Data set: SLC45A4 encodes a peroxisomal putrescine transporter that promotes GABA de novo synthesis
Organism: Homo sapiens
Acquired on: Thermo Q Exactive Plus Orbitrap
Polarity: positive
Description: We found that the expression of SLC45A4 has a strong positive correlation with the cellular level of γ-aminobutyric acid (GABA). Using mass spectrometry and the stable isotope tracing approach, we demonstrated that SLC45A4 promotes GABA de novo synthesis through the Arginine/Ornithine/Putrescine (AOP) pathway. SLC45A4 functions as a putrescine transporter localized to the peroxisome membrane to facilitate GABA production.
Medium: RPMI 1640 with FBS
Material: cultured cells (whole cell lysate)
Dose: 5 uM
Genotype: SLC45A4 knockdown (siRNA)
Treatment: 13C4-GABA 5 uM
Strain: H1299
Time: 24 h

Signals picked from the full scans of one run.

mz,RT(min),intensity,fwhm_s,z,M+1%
235.994,6.80,4.2e4,3,-,-
170.032,6.81,2.8e5,4,-,-
304.050,6.81,2.5e5,6,-,-
180.067,6.81,2.4e5,5,-,-
142.051,6.81,2.4e5,5,-,-
408.308,6.81,1.8e5,13,-,-
155.015,6.81,1.5e5,8,-,-
254.086,6.81,1.3e5,5,-,-
274.936,6.81,1.0e5,7,-,-
366.139,6.81,9.3e4,12,-,-
484.997,6.81,8.7e4,5,-,-
501.101,6.81,7.5e4,4,-,-
250.070,6.81,6.3e4,3,-,-
218.108,6.81,6.0e4,8,-,-
207.078,6.81,5.8e4,2,-,-
213.109,6.81,5.5e4,11,-,-
253.080,6.81,5.4e4,3,-,-
223.048,6.81,4.3e4,3,-,-
284.997,6.81,2.8e5,6,-,-
138.044,6.81,2.4e5,7,-,-
295.085,6.81,1.2e5,6,-,-
262.113,6.81,9.8e4,8,-,-
577.087,6.81,8.6e4,5,-,-
327.349,6.81,8.3e4,36,-,-
216.128,6.81,8.0e4,14,-,-
365.017,6.81,5.8e4,19,-,-
274.170,6.81,5.4e4,10,-,-
361.056,6.82,1.8e5,5,-,-
313.234,6.82,1.0e5,11,-,-
307.005,6.82,1.0e5,6,-,-
282.053,6.82,8.5e4,9,-,-
377.088,6.82,8.3e4,5,-,-
443.059,6.82,8.0e4,5,-,-
378.026,6.82,7.9e4,5,-,-
521.044,6.82,5.2e4,3,-,-
245.971,6.82,5.2e4,5,-,-
589.041,6.82,5.1e4,3,-,-
591.020,6.82,4.6e4,2,-,-
503.080,6.82,4.6e4,3,-,-
332.183,6.82,4.3e4,3,-,-
222.047,6.83,2.8e5,6,-,-
328.987,6.83,2.3e5,6,-,-
207.027,6.83,2.3e5,10,-,-
237.994,6.83,1.4e5,6,-,-
79.022,6.83,1.0e5,139,-,-
419.025,6.83,9.6e4,6,-,-
301.022,6.83,6.6e4,10,-,-
135.102,6.83,5.7e4,5,-,-
387.016,6.83,4.5e4,3,-,-
219.031,6.83,1.1e5,6,-,-
479.106,6.83,7.0e4,5,-,-
519.045,6.83,6.8e4,4,-,-
321.045,6.83,6.1e4,3,-,-
339.074,6.83,5.4e4,5,-,-
421.077,6.83,5.3e4,4,-,-
315.002,6.83,5.2e4,6,-,-
357.050,6.84,1.4e5,10,-,-
165.138,6.84,1.1e5,17,-,-
320.991,6.84,9.8e4,4,-,-
292.007,6.84,8.2e4,11,-,-
529.133,6.84,7.7e4,5,-,-
124.112,6.84,7.4e4,38,-,-
365.053,6.84,5.6e4,11,-,-
216.116,6.84,2.1e5,6,-,-
537.022,6.84,1.1e5,11,-,-
453.073,6.84,8.5e4,6,-,-
535.076,6.84,5.2e4,6,-,-
238.993,6.84,4.6e4,2,-,-
445.039,6.84,4.1e4,4,-,-
397.104,6.85,1.0e5,8,-,-
283.050,6.85,8.1e4,10,-,-
254.040,6.85,7.2e4,8,-,-
225.109,6.85,6.5e4,31,-,-
239.992,6.85,5.8e4,6,-,-
200.050,6.85,5.6e4,7,-,-
129.139,6.85,4.9e4,14,-,-
266.173,6.85,4.5e4,5,-,-
385.209,6.85,4.1e4,4,-,-
601.047,6.85,3.9e4,2,-,-
495.084,6.85,2.8e5,7,1,16
133.074,6.85,2.1e5,7,-,-
247.140,6.85,2.0e5,6,-,-
214.021,6.85,5.9e4,6,-,-
114.066,6.85,5.1e4,26,-,-
259.070,6.86,1.1e5,11,-,-
287.115,6.86,8.8e4,6,-,-
242.073,6.86,7.2e4,11,-,-
251.031,6.86,6.7e4,11,-,-
78.956,6.86,6.0e4,12,-,-
154.047,6.86,2.1e5,6,-,-
309.096,6.86,1.7e5,7,-,-
255.047,6.86,1.5e5,10,-,-
233.037,6.86,1.2e5,12,-,-
240.975,6.86,9.9e4,20,-,-
232.999,6.86,8.4e4,10,-,-
216.012,6.86,5.4e4,4,-,-
295.017,6.86,5.3e4,6,-,-
303.977,6.86,5.0e4,2,-,-
315.101,6.87,1.8e5,7,-,-
255.019,6.87,1.3e5,11,-,-
126.022,6.87,1.1e5,20,-,-
175.119,6.87,6.9e4,12,-,-
220.091,6.87,4.6e4,8,-,-
371.071,6.87,8.7e4,7,-,-
235.075,6.87,6.5e4,13,-,-
521.044,6.87,4.0e4,4,-,-
99.056,6.87,3.7e4,2,-,-
296.023,6.88,1.4e5,10,-,-
237.088,6.88,8.7e4,13,-,-
330.072,6.88,7.6e4,7,-,-
360.323,6.88,4.3e4,4,-,-
523.116,6.88,1.0e5,9,-,-
205.068,6.88,7.3e4,12,-,-
104.119,6.88,4.3e4,7,-,-
223.173,6.88,3.5e4,2,-,-
268.120,6.89,1.2e5,6,-,-
441.113,6.89,8.8e4,10,-,-
249.075,6.89,8.1e4,7,-,-
253.066,6.89,1.4e5,12,-,-
391.087,6.89,1.1e5,10,-,-
231.254,6.89,1.1e5,18,-,-
605.118,6.89,5.8e4,7,-,-
182.982,6.89,4.8e4,13,-,-
86.097,6.89,4.6e4,15,-,-
183.149,6.89,4.2e4,2,-,-
200.572,6.89,3.6e4,2,-,-
85.077,6.89,3.5e4,4,-,-
455.019,6.90,2.4e5,21,-,-
419.274,6.90,1.6e5,8,1,28
489.067,6.90,1.5e5,13,-,-
95.048,6.90,9.4e4,7,-,-
177.067,6.90,9.3e4,11,-,-
571.070,6.90,8.4e4,10,-,-
215.077,6.90,7.1e4,11,-,-
437.223,6.90,6.9e4,17,-,-
444.379,6.90,6.5e4,7,-,-
145.097,6.90,6.1e4,48,-,-
409.192,6.90,5.6e4,16,-,-
99.092,6.90,3.9e4,6,-,-
211.018,6.91,8.4e4,7,-,-
201.047,6.91,6.7e4,11,-,-
252.044,6.91,6.1e4,8,-,-
381.253,6.91,5.7e4,5,-,-
473.089,6.91,5.7e4,11,-,-
239.149,6.91,3.4e4,2,-,-
114.055,6.91,4.6e4,11,-,-
447.056,6.91,4.3e4,10,-,-
193.045,6.92,2.7e5,12,-,-
86.061,6.92,2.5e5,17,-,-
455.291,6.92,2.2e5,17,1,24
335.094,6.92,1.9e5,8,-,-
202.994,6.92,6.8e4,18,-,-
291.012,6.92,5.8e4,13,-,-
401.206,6.92,3.9e4,4,-,-
146.165,6.92,2.5e5,19,-,-
116.071,6.92,1.8e5,46,-,-
142.122,6.92,3.9e4,2,-,-
230.033,6.92,3.7e4,5,-,-
257.099,6.93,9.4e4,12,-,-
205.993,6.93,5.4e4,57,-,-
217.110,6.93,4.5e4,4,-,-
407.064,6.93,2.2e5,13,-,-
189.073,6.93,7.0e4,21,-,-
133.133,6.93,4.7e4,4,-,-
169.134,6.93,4.3e4,65,-,-
376.082,6.93,3.9e4,4,-,-
100.087,6.94,9.9e4,35,-,-
87.092,6.94,6.4e4,503,-,-
366.088,6.94,6.0e4,10,-,-
351.034,6.94,4.9e4,9,-,-
140.107,6.94,4.4e4,3,-,-
357.038,6.95,2.1e5,18,-,-
102.034,6.95,1.4e5,39,-,-
166.048,6.95,5.5e4,14,-,-
176.996,6.95,4.9e4,17,-,-
72.081,6.95,8.2e4,35,-,-
140.126,6.95,3.6e4,3,-,-
203.995,6.96,1.1e5,58,-,-
158.972,6.96,4.9e4,19,-,-
244.932,6.96,4.3e4,4,-,-
172.133,6.96,4.3e4,5,-,-
245.166,6.96,3.7e4,3,-,-
94.046,6.96,3.4e4,2,-,-
179.995,6.97,6.6e4,21,-,-
95.108,6.97,5.1e4,6,-,-
194.102,6.97,4.0e4,8,-,-
265.177,6.97,8.0e4,21,-,-
163.968,6.97,6.4e4,20,-,-
279.101,6.97,3.9e4,3,-,-
332.039,6.98,2.3e5,16,-,-
116.986,6.98,6.7e4,17,-,-
300.004,6.98,4.8e4,8,-,-
202.027,6.98,9.6e4,20,-,-
188.103,6.98,6.9e4,11,-,-
183.011,6.98,4.3e4,7,-,-
271.060,6.98,4.2e4,4,-,-
223.002,6.98,4.1e4,5,-,-
131.082,6.98,3.6e4,2,-,-
211.012,6.99,1.9e5,21,-,-
278.955,6.99,9.3e4,13,-,-
